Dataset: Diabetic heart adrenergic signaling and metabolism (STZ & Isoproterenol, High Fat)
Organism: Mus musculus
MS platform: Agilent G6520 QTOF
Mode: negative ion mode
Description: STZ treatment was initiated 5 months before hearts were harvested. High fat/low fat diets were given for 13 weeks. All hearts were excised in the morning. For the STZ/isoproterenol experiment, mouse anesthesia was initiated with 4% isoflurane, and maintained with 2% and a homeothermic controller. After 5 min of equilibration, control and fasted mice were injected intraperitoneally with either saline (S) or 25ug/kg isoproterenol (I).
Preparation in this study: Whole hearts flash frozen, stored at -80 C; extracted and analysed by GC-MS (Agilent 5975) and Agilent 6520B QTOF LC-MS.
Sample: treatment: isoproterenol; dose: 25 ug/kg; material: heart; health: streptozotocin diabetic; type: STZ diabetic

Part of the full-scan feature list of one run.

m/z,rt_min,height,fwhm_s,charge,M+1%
176.973,11.10,1.8e3,41,-,-
186.029,11.10,1.2e3,10,-,-
820.443,11.12,1.6e3,16,1,47
413.068,11.12,1.0e3,8,-,-
187.094,11.12,1.0e3,7,-,-
217.106,11.13,3.2e3,12,-,-
844.505,11.13,9.4e2,37,-,-
865.544,11.13,9.3e2,78,-,-
243.052,11.15,2.5e3,4,-,-
247.957,11.15,9.5e2,11,-,-
189.999,11.17,1.4e3,10,-,-
255.968,11.17,1.1e3,9,-,-
185.983,11.18,4.0e3,11,-,-
111.011,11.18,3.0e3,8,-,-
207.964,11.18,2.7e3,10,-,-
279.046,11.18,1.0e3,10,-,-
187.980,11.20,1.7e3,10,-,-
154.937,11.23,1.6e3,59,-,-
450.076,11.23,9.4e2,22,-,-
247.033,11.25,9.7e2,13,-,-
451.071,11.27,2.5e3,35,1,23
790.500,11.27,2.1e3,126,-,-
468.086,11.28,9.4e2,29,-,-
146.068,11.30,1.2e3,9,-,-
162.948,11.30,8.7e2,9,-,-
304.842,11.32,1.0e3,18,-,-
844.498,11.32,1.0e3,17,-,-
761.498,11.32,8.9e2,36,-,-
469.081,11.33,4.2e3,27,-,-
519.088,11.33,1.1e3,28,-,-
307.092,11.35,1.9e3,15,-,-
421.209,11.35,1.1e3,57,-,-
256.838,11.36,1.3e3,18,-,-
764.486,11.38,2.5e3,243,-,-
134.886,11.40,2.6e3,78,-,-
149.035,11.40,1.3e3,11,-,-
286.880,11.41,8.4e2,6,-,-
238.874,11.43,1.2e3,14,-,-
131.074,11.45,4.4e3,28,-,-
146.038,11.46,3.4e3,9,-,-
233.044,11.48,1.2e3,18,-,-
819.549,11.48,9.8e2,91,-,-
820.452,11.50,1.2e3,6,-,-
178.049,11.50,1.0e3,24,-,-
789.501,11.53,4.7e3,242,-,-
231.051,11.53,2.5e3,14,-,-
195.074,11.53,1.7e3,26,-,-
699.448,11.58,9.1e2,41,-,-
147.057,11.60,3.1e3,11,-,-
176.972,11.60,1.2e3,65,-,-
229.997,11.61,1.7e3,6,-,-
230.135,11.61,1.2e3,13,-,-
765.510,11.61,8.3e2,74,-,-
888.523,11.65,9.2e2,24,-,-
204.076,11.66,3.6e3,20,-,-
247.032,11.66,1.2e3,18,-,-
519.088,11.66,1.2e3,19,-,-
125.064,11.66,9.8e2,12,-,-
195.800,11.75,1.3e3,48,-,-
197.797,11.75,1.1e3,51,-,-
196.893,11.76,9.5e2,17,-,-
189.076,11.78,2.0e3,26,-,-
262.860,11.80,1.4e3,36,-,-
136.883,11.80,9.6e2,51,-,-
208.973,11.85,1.9e3,11,-,-
864.541,11.85,1.2e3,50,-,-
248.956,11.85,1.0e3,12,-,-
110.065,11.85,9.3e2,13,-,-
172.997,11.86,3.7e3,13,-,-
188.969,11.86,2.2e3,12,-,-
230.138,11.86,1.3e3,9,-,-
283.044,11.86,9.7e2,14,-,-
154.933,11.88,1.4e3,12,-,-
828.959,11.88,8.8e2,50,-,-
180.936,11.91,8.8e2,10,-,-
336.793,11.93,9.1e2,29,-,-
214.856,11.95,8.6e2,8,-,-
222.873,11.96,8.8e2,7,-,-
226.091,11.99,1.1e3,6,-,-
280.829,12.01,1.0e3,24,-,-
216.085,12.01,9.7e2,9,-,-
1112.950,12.01,8.5e2,193,-,-
154.923,12.03,1.6e3,12,-,-
156.981,12.04,2.1e3,16,-,-
196.896,12.04,1.1e3,7,-,-
405.139,12.04,1.0e3,21,-,-
967.509,12.04,8.3e2,47,-,-
862.439,12.08,8.6e2,24,1,51
252.053,12.09,4.3e3,46,-,-
204.902,12.09,4.0e3,120,-,-
179.045,12.09,1.5e3,16,-,-
214.858,12.09,1.2e3,26,-,-
248.960,12.11,1.2e3,26,-,-
262.857,12.11,9.8e2,11,-,-
286.794,12.11,8.7e2,11,-,-
276.841,12.16,1.5e3,12,-,-
1009.981,12.16,9.2e2,72,-,-
280.833,12.18,9.2e2,13,-,-
209.055,12.19,1.1e3,9,-,-
75.004,12.19,9.5e2,10,-,-
208.949,12.19,9.3e2,8,-,-
238.993,12.19,8.5e2,9,-,-
309.015,12.19,8.4e2,8,-,-
381.068,12.21,2.4e3,11,-,-
233.035,12.21,1.4e3,12,-,-
230.917,12.21,1.1e3,6,-,-
278.042,12.23,1.7e3,8,-,-
112.044,12.23,9.2e2,10,-,-
194.969,12.23,8.7e2,5,-,-
246.901,12.23,8.4e2,9,-,-
89.018,12.23,8.4e2,12,-,-
959.454,12.24,8.4e2,8,-,-
241.047,12.26,2.7e3,12,-,-
225.081,12.26,2.5e3,13,-,-
342.812,12.26,1.1e3,14,-,-
260.866,12.28,1.3e3,40,-,-
262.859,12.28,9.9e2,18,-,-
155.038,12.29,1.2e3,8,-,-
334.799,12.31,1.2e3,27,-,-
230.830,12.33,1.3e3,21,-,-
304.762,12.33,1.1e3,26,-,-
228.834,12.33,9.0e2,20,-,-
154.933,12.34,2.1e3,27,-,-
165.030,12.34,1.6e3,10,-,-
216.088,12.34,1.3e3,20,-,-
260.867,12.34,1.3e3,57,-,-
442.117,12.34,1.3e3,94,-,-
304.760,12.34,1.1e3,12,-,-
354.763,12.36,9.5e2,58,-,-
108.895,12.38,4.4e3,111,-,-
216.086,12.38,1.0e3,16,-,-
249.019,12.38,8.7e2,16,-,-
871.536,12.38,8.4e2,42,-,-
384.714,12.38,8.3e2,10,-,-
887.524,12.39,3.6e3,153,-,-
154.907,12.39,3.0e3,28,-,-
336.795,12.39,9.4e2,28,-,-
246.032,12.41,1.2e3,7,-,-
110.892,12.43,4.0e3,109,-,-
378.088,12.43,1.9e3,10,-,-
286.794,12.43,1.0e3,76,-,-
280.830,12.43,9.8e2,37,-,-
252.880,12.43,8.7e2,10,-,-
181.018,12.44,4.9e3,43,-,-
366.741,12.44,1.0e3,7,-,-
170.997,12.44,8.9e2,10,-,-
790.511,12.46,1.4e3,46,-,-
288.792,12.46,1.2e3,10,-,-
278.834,12.48,2.5e3,110,-,-
358.783,12.48,1.5e3,16,-,-
290.075,12.48,1.2e3,9,-,-
154.053,12.48,9.7e2,31,-,-
192.948,12.48,9.6e2,14,-,-
188.893,12.49,1.4e3,32,-,-
270.831,12.49,1.1e3,30,-,-
94.974,12.49,9.8e2,69,-,-
156.981,12.51,3.8e3,78,-,-
290.071,12.51,1.1e3,10,-,-
515.264,12.51,8.3e2,15,-,-
324.001,12.53,4.4e3,10,-,-
154.912,12.53,3.5e3,10,-,-
361.974,12.53,2.5e3,9,-,-
344.004,12.53,1.8e3,9,-,-
325.012,12.53,1.3e3,12,-,-
417.926,12.53,1.1e3,7,-,-
818.552,12.53,9.4e2,10,-,-
489.253,12.53,9.2e2,26,-,-
419.918,12.53,8.7e2,9,-,-
359.976,12.54,4.6e3,9,-,-
308.029,12.54,2.8e3,10,-,-
233.972,12.54,2.7e3,11,-,-
187.989,12.54,2.0e3,9,-,-
384.020,12.54,1.8e3,10,-,-
151.995,12.54,1.0e3,11,-,-
573.106,12.54,8.4e2,7,-,-
203.963,12.56,2.9e3,9,-,-
487.261,12.56,1.3e3,23,-,-
215.021,12.58,9.5e2,47,-,-
217.998,12.58,8.6e2,12,-,-
959.947,12.59,1.1e3,10,-,-
307.052,12.61,1.8e3,9,-,-
156.906,12.61,1.1e3,5,-,-
174.045,12.61,8.6e2,17,-,-
503.252,12.61,8.5e2,22,-,-
888.508,12.62,1.2e3,82,-,-
230.835,12.64,1.4e3,15,-,-
635.184,12.64,1.1e3,76,-,-
959.446,12.64,1.0e3,94,-,-
180.942,12.66,1.2e3,102,-,-
165.031,12.67,3.7e3,10,-,-
225.087,12.67,3.4e3,24,-,-
350.771,12.67,1.4e3,30,-,-
230.900,12.69,1.2e3,56,-,-
334.807,12.69,1.1e3,38,-,-
112.889,12.69,1.0e3,113,-,-
276.840,12.71,2.9e3,94,-,-
862.437,12.71,1.3e3,98,-,-
288.789,12.71,1.3e3,17,-,-
248.960,12.71,8.6e2,13,-,-
230.833,12.72,1.6e3,103,-,-
302.768,12.74,1.2e3,14,-,-
818.546,12.74,9.5e2,43,-,-
172.995,12.74,9.3e2,12,-,-
515.257,12.74,9.1e2,19,-,-
111.012,12.76,1.3e3,14,-,-
296.804,12.77,1.9e3,44,-,-
432.717,12.79,1.5e3,70,-,-
487.265,12.79,1.1e3,21,-,-
360.780,12.79,9.2e2,70,-,-
310.780,12.81,3.0e3,83,-,-
308.085,12.82,3.2e3,11,-,-
248.962,12.82,1.0e3,35,-,-
247.028,12.82,1.0e3,18,-,-
350.770,12.84,1.6e3,65,-,-
228.836,12.86,1.8e3,83,-,-
433.276,12.86,1.0e3,68,-,-
923.471,12.86,9.1e2,91,-,-
407.260,12.86,8.4e2,10,-,-
294.807,12.87,4.1e3,85,-,-
441.114,12.87,3.4e3,112,-,-
188.894,12.87,1.7e3,69,-,-
327.219,12.87,1.1e3,9,-,-
130.079,12.87,9.5e2,28,-,-
603.939,12.87,8.9e2,18,-,-
416.743,12.89,1.2e3,95,-,-
172.993,12.89,1.0e3,6,-,-
132.930,12.91,2.8e3,113,-,-
443.113,12.91,1.5e3,119,-,-
405.139,12.91,1.2e3,66,-,-
134.887,12.91,8.7e2,9,-,-
358.784,12.92,2.3e3,77,-,-
296.804,12.92,2.2e3,57,-,-
342.810,12.92,1.5e3,66,-,-
252.878,12.92,1.1e3,33,-,-
270.834,12.94,1.0e3,61,-,-
959.948,12.94,1.0e3,22,2,70
292.813,12.96,2.7e3,85,-,-
222.874,12.96,1.7e3,57,-,-
503.254,12.96,1.1e3,74,1,41
426.699,12.96,9.0e2,55,-,-
517.262,12.96,8.4e2,9,-,-
290.074,12.97,3.5e3,11,-,-
238.848,12.97,3.2e3,84,-,-
156.903,12.97,1.7e3,30,-,-
288.790,12.97,8.5e2,23,-,-
352.767,12.99,1.6e3,110,-,-
414.748,12.99,9.8e2,62,-,-
280.830,13.01,9.2e2,47,-,-
195.040,13.02,4.9e3,16,-,-
60.989,13.02,2.0e3,82,-,-
192.945,13.02,1.1e3,53,-,-
114.972,13.04,1.6e3,90,-,-
334.805,13.04,1.1e3,7,-,-
212.863,13.06,1.3e3,107,-,-
869.539,13.09,1.2e3,53,-,-
312.778,13.11,2.0e3,63,-,-
327.215,13.11,9.6e2,54,-,-
368.740,13.14,2.0e3,71,-,-
374.758,13.14,1.7e3,53,-,-
114.918,13.16,1.6e3,104,-,-
247.031,13.16,9.0e2,16,-,-
790.507,13.17,1.1e3,14,-,-
336.799,13.17,1.0e3,44,-,-
222.874,13.19,1.8e3,47,-,-
366.744,13.19,1.3e3,72,-,-
260.100,13.21,9.8e2,5,-,-
302.767,13.21,9.0e2,19,-,-
489.260,13.22,9.6e2,12,-,-
307.100,13.24,1.9e3,10,-,-
260.103,13.26,1.9e3,7,-,-
117.011,13.26,1.8e3,13,-,-
72.965,13.27,1.6e3,63,-,-
196.914,13.27,1.1e3,23,-,-
230.898,13.27,9.5e2,27,-,-
324.078,13.29,4.2e3,12,1,15
241.082,13.29,9.8e2,30,-,-
434.714,13.30,1.0e3,58,-,-
789.503,13.35,2.7e3,40,-,-
247.027,13.35,1.2e3,14,-,-
470.237,13.37,9.3e2,68,-,-
256.224,13.39,1.1e3,74,-,-
529.268,13.39,1.0e3,72,-,-
334.809,13.39,9.4e2,21,-,-
280.222,13.40,2.0e3,106,-,-
405.141,13.40,8.3e2,36,-,-
461.255,13.42,9.4e2,27,-,-
374.757,13.44,1.3e3,26,-,-
368.739,13.45,1.3e3,23,-,-
247.030,13.47,1.1e3,26,-,-
134.928,13.49,8.8e2,24,-,-
156.904,13.52,1.5e3,41,-,-
489.256,13.52,1.2e3,24,-,-
212.862,13.52,1.2e3,19,-,-
154.906,13.54,4.2e3,13,-,-
247.026,13.54,9.1e2,8,-,-
136.927,13.54,8.8e2,17,-,-
470.235,13.54,8.4e2,27,-,-
288.791,13.59,9.8e2,15,-,-
145.053,13.60,1.3e3,16,-,-
193.025,13.64,1.3e3,11,-,-
196.913,13.65,1.0e3,12,-,-
603.938,13.65,9.1e2,34,-,-
304.762,13.67,9.6e2,24,-,-
259.115,13.69,1.0e3,11,-,-
138.933,13.72,4.0e3,128,-,-
333.045,13.72,1.1e3,10,-,-
134.926,13.72,8.8e2,11,-,-
161.047,13.74,1.0e3,15,-,-
248.961,13.74,8.8e2,25,-,-
204.962,13.77,1.3e3,7,-,-
312.782,13.77,1.0e3,11,-,-
248.957,13.79,8.4e2,11,-,-
487.260,13.80,1.4e3,56,-,-
869.529,13.82,9.4e2,9,-,-
188.891,13.82,8.8e2,9,-,-
245.904,13.85,2.4e3,11,-,-
365.841,13.85,1.3e3,7,-,-
349.868,13.85,8.6e2,6,-,-
243.906,13.87,4.8e3,11,-,-
227.934,13.87,4.7e3,10,-,-
307.883,13.87,3.0e3,9,-,-
291.910,13.87,2.9e3,8,-,-
229.930,13.87,1.5e3,11,-,-
347.874,13.87,1.2e3,7,-,-
363.848,13.87,9.1e2,6,-,-
309.883,13.87,8.7e2,6,-,-
209.966,13.89,3.0e3,9,-,-
267.948,13.89,2.8e3,11,-,-
205.953,13.89,1.5e3,8,-,-
275.935,13.89,9.8e2,5,-,-
452.851,13.89,9.4e2,4,-,-
346.972,13.90,3.7e3,8,-,-
251.976,13.90,1.7e3,10,-,-
436.878,13.90,1.5e3,8,-,-
191.975,13.90,9.3e2,13,-,-
420.905,13.90,8.6e2,8,-,-
511.953,13.92,4.1e3,7,1,19
495.978,13.92,3.9e3,7,1,12
458.024,13.92,2.7e3,7,-,-
189.978,13.92,2.6e3,11,-,-
533.933,13.92,2.6e3,7,1,23
134.886,13.92,2.0e3,22,-,-
720.904,13.92,9.4e2,7,-,-
475.997,13.92,9.3e2,7,-,-
480.005,13.92,9.1e2,6,-,-
1056.504,13.92,9.0e2,9,1,65
70.025,13.92,8.5e2,8,-,-
473.997,13.93,4.6e3,7,-,-
309.016,13.93,2.2e3,8,-,-
517.959,13.93,1.8e3,7,-,-
704.922,13.93,1.4e3,7,1,30
571.891,13.93,1.3e3,9,-,-
688.949,13.93,1.0e3,5,-,-
682.940,13.93,9.4e2,6,-,-
326.991,13.93,8.8e2,7,-,-
531.975,13.95,1.2e3,9,-,-
965.589,13.95,1.1e3,10,1,75
72.006,13.95,8.5e2,11,-,-
525.968,13.97,3.1e3,8,1,19
509.991,13.97,2.1e3,8,-,-
547.950,13.97,2.1e3,6,-,-
488.011,13.97,1.8e3,6,-,-
569.928,13.97,1.1e3,8,-,-
472.036,13.97,8.9e2,6,-,-
360.985,13.98,3.1e3,6,-,-
323.032,13.98,1.9e3,7,-,-
394.933,13.98,1.9e3,10,-,-
539.982,14.00,2.8e3,8,1,18
524.010,14.00,2.0e3,9,-,-
545.989,14.00,1.3e3,8,-,-
561.966,14.02,1.9e3,9,1,19
599.919,14.02,1.3e3,8,-,-
545.994,14.02,1.0e3,9,-,-
337.046,14.03,2.6e3,10,1,23
583.944,14.03,1.0e3,7,-,-
538.024,14.05,1.0e3,6,-,-
375.001,14.07,4.5e3,9,1,15
203.993,14.07,3.5e3,12,1,13
575.979,14.07,3.1e3,7,1,26
591.951,14.07,2.5e3,7,1,18
560.004,14.07,1.8e3,7,-,-
221.963,14.07,1.5e3,14,-,-
597.961,14.07,1.4e3,8,-,-
979.602,14.07,1.1e3,11,-,-
241.949,14.08,4.4e3,13,1,12
223.982,14.08,3.5e3,13,-,-
219.966,14.08,3.4e3,13,-,-
613.931,14.08,1.9e3,8,1,30
553.996,14.08,1.5e3,9,-,-
464.906,14.08,1.5e3,10,-,-
597.957,14.08,1.4e3,10,-,-
629.909,14.08,9.6e2,7,-,-
239.955,14.10,4.1e3,14,-,-
281.965,14.10,2.1e3,9,-,-
265.991,14.10,2.0e3,13,-,-
480.880,14.10,1.2e3,10,-,-
448.932,14.10,1.1e3,10,-,-
317.928,14.10,8.7e2,9,-,-
257.921,14.12,4.6e3,13,-,-
225.974,14.12,1.3e3,6,-,-
